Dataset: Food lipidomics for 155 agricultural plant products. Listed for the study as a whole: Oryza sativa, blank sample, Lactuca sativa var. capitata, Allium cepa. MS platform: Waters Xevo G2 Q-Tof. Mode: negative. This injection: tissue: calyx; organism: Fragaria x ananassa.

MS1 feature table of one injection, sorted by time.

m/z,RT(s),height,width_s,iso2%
849.488,166,1.3e2,3,-
1070.608,166,1.6e2,2,-
157.046,167,1.4e2,2,-
255.818,167,1.3e2,2,-
118.922,167,1.3e2,2,-
148.053,167,1.1e2,2,-
106.043,167,1.0e2,2,-
257.823,167,1.8e2,2,-
798.491,167,5.8e2,2,-
757.452,167,4.4e2,2,-
191.019,167,3.4e2,4,-
758.469,167,2.6e2,3,-
766.469,167,2.1e2,3,-
891.521,167,3.6e2,2,-
773.469,167,3.4e2,3,-
142.878,167,1.3e2,3,-
847.491,168,4.7e2,3,-
831.502,168,2.4e2,1,-
301.001,168,1.7e2,2,-
1095.597,168,1.2e2,2,-
838.527,168,3.4e2,3,-
355.325,168,3.2e2,2,-
755.459,168,2.1e2,2,-
255.233,168,2.1e2,3,-
119.025,168,1.1e2,3,-
1104.612,168,2.6e2,1,-
107.026,168,1.4e2,2,-
465.301,168,6.5e2,4,-
299.204,168,1.9e2,2,-
123.060,168,1.1e2,2,-
121.040,169,2.8e2,2,-
858.442,169,1.4e2,4,-
320.719,169,2.8e2,1,-
835.515,169,1.2e2,1,-
849.508,169,2.6e2,4,-
831.482,169,2.5e2,2,-
106.039,169,1.9e2,2,-
775.471,169,1.5e2,2,-
322.716,169,4.4e2,3,-
750.455,169,1.3e2,3,-
517.341,170,6.1e2,3,-
301.005,170,2.0e2,2,-
492.323,170,1.9e2,3,-
767.469,170,1.4e2,2,-
1096.609,170,4.5e2,1,-
299.197,170,3.2e2,2,-
477.332,170,2.3e2,2,-
142.885,170,2.1e2,2,-
832.504,170,1.4e2,3,-
133.014,170,3.8e2,9,-
199.804,170,3.2e2,2,-
549.324,170,2.9e2,2,-
318.719,170,2.0e2,3,-
136.051,170,2.7e2,1,-
116.929,171,2.3e2,3,-
160.842,171,1.7e2,1,-
695.456,171,1.2e2,2,-
121.036,171,1.4e2,3,-
836.529,172,3.2e2,1,-
116.028,172,1.4e2,2,-
852.518,172,1.2e2,1,-
945.583,172,2.2e2,2,-
219.846,172,5.3e2,5,-
221.843,172,5.3e2,2,-
1132.646,172,2.9e2,2,-
144.881,172,2.6e2,7,-
759.479,172,4.4e2,3,-
759.489,173,6.9e2,2,-
838.509,173,3.0e2,4,-
109.040,173,5.4e2,6,-
882.554,173,3.5e2,2,-
944.581,173,2.9e2,2,-
125.035,173,1.8e2,3,-
997.566,173,1.7e2,4,-
839.538,173,1.5e2,2,-
133.010,174,4.0e2,3,-
123.057,174,1.2e2,2,-
197.809,174,5.2e2,3,-
775.486,174,2.8e2,6,-
823.538,174,1.4e2,2,-
195.813,174,4.8e2,2,-
503.341,174,3.7e2,2,-
928.592,174,1.6e2,3,-
111.009,175,3.4e2,1,-
341.300,175,2.2e2,2,-
728.450,175,1.5e2,3,-
320.717,175,2.9e2,4,-
134.036,175,1.7e2,4,-
299.202,175,3.1e2,3,-
1071.586,175,3.0e2,2,-
680.469,175,2.9e2,1,-
301.001,175,2.8e2,1,-
314.979,175,2.6e2,2,-
447.053,175,1.6e2,2,-
557.366,175,1.6e2,2,-
219.848,176,6.0e2,4,-
680.433,176,3.5e2,2,-
162.842,176,1.3e2,2,-
775.472,176,4.2e2,2,-
1096.624,176,3.3e2,3,-
301.006,176,1.2e2,2,-
122.037,176,1.1e2,3,-
774.486,176,6.9e2,3,-
605.399,176,5.8e2,3,-
837.519,176,3.9e2,3,-
255.824,176,2.5e2,3,-
197.806,177,5.2e2,2,-
853.508,177,6.3e2,3,-
101.935,177,2.6e2,2,-
849.506,177,2.5e2,5,-
859.538,177,2.0e2,3,-
887.471,177,4.5e2,2,-
834.516,177,3.1e2,3,-
199.806,177,2.8e2,3,-
123.057,177,1.0e2,1,-
1073.613,178,2.5e2,3,-
966.485,178,2.4e2,2,-
890.539,178,2.2e2,2,-
775.493,178,4.2e2,3,-
148.053,178,3.3e2,3,-
823.479,178,2.9e2,5,-
850.492,178,2.5e2,1,-
1133.625,178,1.8e2,1,-
109.044,178,6.5e2,2,-
806.522,178,5.7e2,3,-
133.015,178,4.2e2,2,-
903.488,178,4.0e2,2,-
1096.609,178,1.6e2,3,-
301.002,178,2.4e2,1,-
950.496,178,2.3e2,2,-
752.504,178,1.8e2,1,-
1132.623,179,3.2e2,3,-
1148.583,179,1.7e2,3,-
320.715,179,6.2e2,1,-
787.496,179,4.6e2,4,-
191.021,179,4.1e2,2,-
195.811,179,3.6e2,4,-
840.531,179,4.0e2,4,-
182.838,179,2.4e2,3,-
219.846,179,6.1e2,3,-
111.009,179,3.6e2,5,-
282.252,180,2.9e2,2,-
778.487,180,1.4e2,2,-
695.467,180,2.5e2,2,-
159.980,180,1.2e2,3,-
847.503,180,2.0e2,3,-
1094.607,180,1.3e2,2,-
322.718,181,4.4e2,2,-
775.500,181,1.2e2,3,-
769.478,181,1.0e2,2,-
447.060,181,3.2e2,3,-
945.595,181,2.0e2,2,-
1148.602,181,1.9e2,3,-
777.492,182,3.1e2,3,-
301.001,182,3.7e2,1,-
146.963,182,3.0e2,2,-
281.243,182,4.1e2,2,-
856.526,182,3.4e2,1,-
759.492,182,4.2e2,2,-
832.540,182,3.4e2,2,-
199.807,182,1.4e2,2,-
759.473,183,2.8e2,3,-
106.041,183,2.0e2,2,-
144.884,183,4.0e2,2,-
115.009,183,1.7e2,2,-
1072.609,183,2.6e2,3,-
121.039,183,2.4e2,2,-
221.843,183,3.8e2,3,-
761.498,183,3.2e2,4,-
137.025,183,1.8e2,2,-
130.044,183,1.1e2,2,-
101.931,184,3.0e2,3,-
299.196,184,1.9e2,3,-
219.845,184,5.1e2,2,-
1073.615,184,2.3e2,3,-
946.610,184,3.8e2,2,-
299.204,184,2.8e2,2,-
841.548,184,2.7e2,2,-
459.352,184,1.6e2,1,-
142.874,184,2.4e2,2,-
195.811,185,3.7e2,2,-
860.559,185,3.3e2,4,-
975.581,185,3.1e2,6,-
860.549,185,3.7e2,4,-
320.719,185,3.4e2,3,-
992.578,185,1.7e2,4,-
102.932,185,1.7e2,1,-
842.551,185,6.9e2,6,-
261.889,185,2.8e2,2,-
219.846,186,2.7e2,5,-
947.591,186,2.4e2,2,-
101.936,186,1.8e2,2,-
889.552,186,1.6e2,1,-
824.542,186,2.7e2,3,-
717.431,186,6.9e2,2,-
191.020,186,4.8e2,5,-
144.881,186,4.5e2,5,-
322.717,186,3.3e2,1,-
929.588,186,3.0e2,2,-
130.042,186,1.6e2,3,-
